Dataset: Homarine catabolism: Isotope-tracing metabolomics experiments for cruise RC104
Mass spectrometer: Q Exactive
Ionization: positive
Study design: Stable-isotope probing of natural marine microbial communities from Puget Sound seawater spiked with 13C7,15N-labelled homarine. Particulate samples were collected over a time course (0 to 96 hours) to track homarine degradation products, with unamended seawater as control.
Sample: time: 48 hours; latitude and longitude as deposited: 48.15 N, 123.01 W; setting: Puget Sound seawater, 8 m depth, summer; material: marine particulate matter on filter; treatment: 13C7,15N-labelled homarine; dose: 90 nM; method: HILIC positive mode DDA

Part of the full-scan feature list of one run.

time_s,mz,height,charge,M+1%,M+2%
182,83.0498,1.2e4,-,-,-
182,194.0457,9.0e3,-,-,-
182,127.0503,8.0e3,-,-,-
184,148.0967,3.2e4,-,-,-
184,153.0657,1.1e4,-,-,-
184,213.0939,7.8e3,-,-,-
185,282.1822,1.2e4,-,-,-
188,166.0611,4.0e4,-,-,-
189,247.1650,7.8e3,-,-,-
191,242.2224,2.6e4,-,-,-
191,236.0732,8.1e3,-,-,-
192,101.0713,1.6e4,-,-,-
192,211.1189,8.2e3,-,-,-
194,84.0579,3.0e4,-,-,-
194,680.4795,9.0e3,-,-,-
195,143.0814,1.2e4,-,-,-
196,153.1021,3.8e4,-,-,-
198,126.0663,1.3e4,-,-,-
198,264.1076,1.2e4,-,-,-
200,268.1469,1.2e4,-,-,-
201,101.0826,1.2e4,-,-,-
201,87.0558,1.0e4,-,-,-
201,204.1423,8.7e3,-,-,-
202,475.2968,8.3e3,-,-,-
205,192.1229,1.2e4,-,-,-
205,140.0818,9.9e3,-,-,-
205,215.0884,9.8e3,-,-,-
207,84.0579,2.8e4,-,-,-
208,118.0613,1.6e4,-,-,-
210,152.0566,2.3e4,-,-,-
210,171.1378,8.0e3,-,-,-
211,134.0811,2.4e4,-,-,-
212,150.0774,1.4e4,-,-,-
212,179.9700,9.5e3,-,-,-
212,521.3578,7.8e3,-,-,-
214,246.0363,1.3e4,-,-,-
214,219.1226,1.1e4,-,-,-
214,176.1280,7.9e3,-,-,-
215,225.1207,9.5e3,-,-,-
217,74.0607,2.1e4,-,-,-
217,225.0868,1.2e4,-,-,-
217,342.1755,1.1e4,-,-,-
218,111.0555,3.4e4,-,-,-
218,160.0967,1.9e4,-,-,-
218,157.1698,1.2e4,-,-,-
218,215.0889,1.1e4,-,-,-
218,294.1908,9.6e3,-,-,-
220,255.1370,3.7e4,-,-,-
221,84.0579,2.8e4,-,-,-
221,229.1545,1.6e4,-,-,-
221,254.1093,1.2e4,-,-,-
221,157.0971,8.6e3,-,-,-
223,166.1073,1.2e4,-,-,-
223,254.1156,9.4e3,-,-,-
223,255.1126,9.1e3,-,-,-
223,216.1229,7.7e3,-,-,-
224,213.0943,8.0e3,-,-,-
226,124.0412,2.4e4,-,-,-
226,141.0657,1.8e4,-,-,-
227,402.2244,1.7e4,-,-,-
227,150.1240,8.0e3,-,-,-
227,304.2479,7.7e3,-,-,-
229,132.1019,7.6e4,-,-,-
229,253.1061,2.5e4,-,-,-
229,75.0559,1.8e4,-,-,-
229,168.0654,1.2e4,-,-,-
229,217.0887,1.0e4,-,-,-
229,399.3940,8.4e3,-,-,-
229,256.1096,8.0e3,-,-,-
230,233.1494,2.9e4,-,-,-
230,98.0604,1.2e4,-,-,-
230,137.0587,1.1e4,-,-,-
230,374.1930,9.2e3,-,-,-
230,151.1095,8.7e3,-,-,-
232,270.1544,3.2e4,-,-,-
232,125.0379,2.9e4,-,-,-
233,125.0961,3.3e4,-,-,-
233,143.1259,1.4e4,-,-,-
233,213.0732,9.3e3,-,-,-
233,236.0732,8.1e3,-,-,-
234,210.1099,2.6e4,-,-,-
234,253.1279,2.2e4,-,-,-
234,135.0804,1.6e4,-,-,-
234,168.9459,9.2e3,-,-,-
234,148.0967,8.8e3,-,-,-
236,281.1493,1.2e4,-,-,-
236,246.1810,1.0e4,-,-,-
237,124.1121,6.8e4,1,10,-
237,153.0909,3.3e4,-,-,-
239,145.0971,3.1e4,-,-,-
239,107.0858,2.8e4,-,-,-
239,128.0707,2.3e4,-,-,-
239,152.1069,2.1e4,-,-,-
239,297.1666,1.7e4,-,-,-
239,171.1014,8.2e3,-,-,-
239,245.1494,8.1e3,-,-,-
240,83.0657,1.8e4,-,-,-
240,122.0368,8.9e3,-,-,-
242,267.1337,8.3e3,-,-,-
242,306.1809,7.8e3,-,-,-
243,215.0886,9.4e3,-,-,-
244,279.1371,9.4e3,-,-,-
244,357.1665,7.9e3,-,-,-
246,211.1070,9.9e3,-,-,-
246,136.0426,9.3e3,-,-,-
246,124.0437,9.1e3,-,-,-
247,206.0671,2.4e4,-,-,-
247,83.0560,2.0e4,-,-,-
247,205.1069,1.2e4,-,-,-
247,72.0450,9.3e3,-,-,-
249,215.0888,1.3e4,-,-,-
249,126.0456,9.0e3,-,-,-
249,258.2789,8.2e3,-,-,-
250,121.0887,9.1e3,-,-,-
252,161.1283,2.2e4,-,-,-
252,223.1174,1.8e4,-,-,-
252,118.1228,1.2e4,-,-,-
252,221.0953,1.0e4,-,-,-
252,253.1180,8.8e3,-,-,-
255,127.0494,2.5e4,-,-,-
255,176.0917,8.3e3,-,-,-
255,101.0349,7.7e3,-,-,-
256,189.1233,4.8e4,-,-,-
256,195.1227,2.0e4,-,-,-
256,204.0866,1.0e4,-,-,-
256,213.0942,8.0e3,-,-,-
258,128.0465,3.2e4,-,-,-
258,156.9542,1.0e4,-,-,-
259,235.1650,3.8e4,-,-,-
259,211.1073,1.2e4,-,-,-
259,127.0431,1.0e4,-,-,-
259,170.1287,8.0e3,-,-,-
259,316.1878,7.9e3,-,-,-
260,131.0565,2.3e4,-,-,-
260,315.3003,1.6e4,-,-,-
260,138.0549,1.4e4,-,-,-
262,162.0703,3.1e4,-,-,-
262,125.0364,2.7e4,-,-,-
263,130.0595,9.2e3,-,-,-
265,521.3580,9.2e3,-,-,-
265,250.1283,8.7e3,-,-,-
265,290.1707,8.6e3,-,-,-
266,112.0508,4.7e4,-,-,-
268,226.0820,1.5e4,-,-,-
268,161.0670,9.8e3,-,-,-
268,130.0532,8.1e3,-,-,-
269,194.0672,1.7e4,-,-,-
269,213.1466,7.8e3,-,-,-
271,202.2164,7.6e3,-,-,-
272,246.0541,2.2e4,-,-,-
272,99.0557,2.1e4,-,-,-
272,204.1229,9.0e3,-,-,-
274,144.1383,3.1e4,-,-,-
274,141.0882,1.5e4,-,-,-
274,227.1330,1.1e4,-,-,-
275,127.0325,4.0e4,-,-,-
277,117.1024,2.5e4,-,-,-
277,213.0942,8.3e3,-,-,-
278,255.1583,9.4e3,-,-,-
278,446.0723,8.6e3,-,-,-
278,106.0654,8.3e3,-,-,-
280,149.0709,2.6e4,-,-,-
280,210.1004,1.3e4,-,-,-
280,233.1031,1.1e4,-,-,-
281,137.0685,3.4e4,-,-,-
281,97.0400,3.2e4,-,-,-
281,231.0851,1.5e4,-,-,-
281,216.0961,9.6e3,-,-,-
282,112.0620,2.4e4,-,-,-
282,131.0815,1.0e4,-,-,-
282,267.1561,8.6e3,-,-,-
285,400.8870,9.6e3,-,-,-
287,114.0552,1.4e4,-,-,-
290,154.0531,4.9e4,-,-,-
291,66.0345,1.7e4,-,-,-
292,199.1109,9.7e3,-,-,-
292,321.1652,9.3e3,-,-,-
294,276.1076,1.3e4,-,-,-
295,271.1075,3.5e4,-,-,-
295,272.1107,2.3e4,-,-,-
295,273.1141,1.8e4,-,-,-
295,273.1079,1.4e4,-,-,-
295,215.0888,1.3e4,-,-,-
295,87.0558,1.1e4,-,-,-
295,163.0964,8.3e3,-,-,-
297,271.1012,2.3e4,-,-,-
297,174.1852,9.9e3,-,-,-
298,84.0579,4.0e4,-,-,-
298,149.0920,1.2e4,-,-,-
298,163.0327,9.7e3,-,-,-
298,275.1209,8.6e3,-,-,-
300,120.1020,6.8e4,-,-,-
300,274.1112,1.8e4,-,-,-
300,271.1138,1.5e4,-,-,-
300,272.1171,1.2e4,-,-,-
300,270.0978,1.2e4,-,-,-
301,170.0810,4.1e4,-,-,-
301,219.1338,4.0e4,-,-,-
301,272.1045,2.3e4,-,-,-
301,274.1175,1.6e4,-,-,-
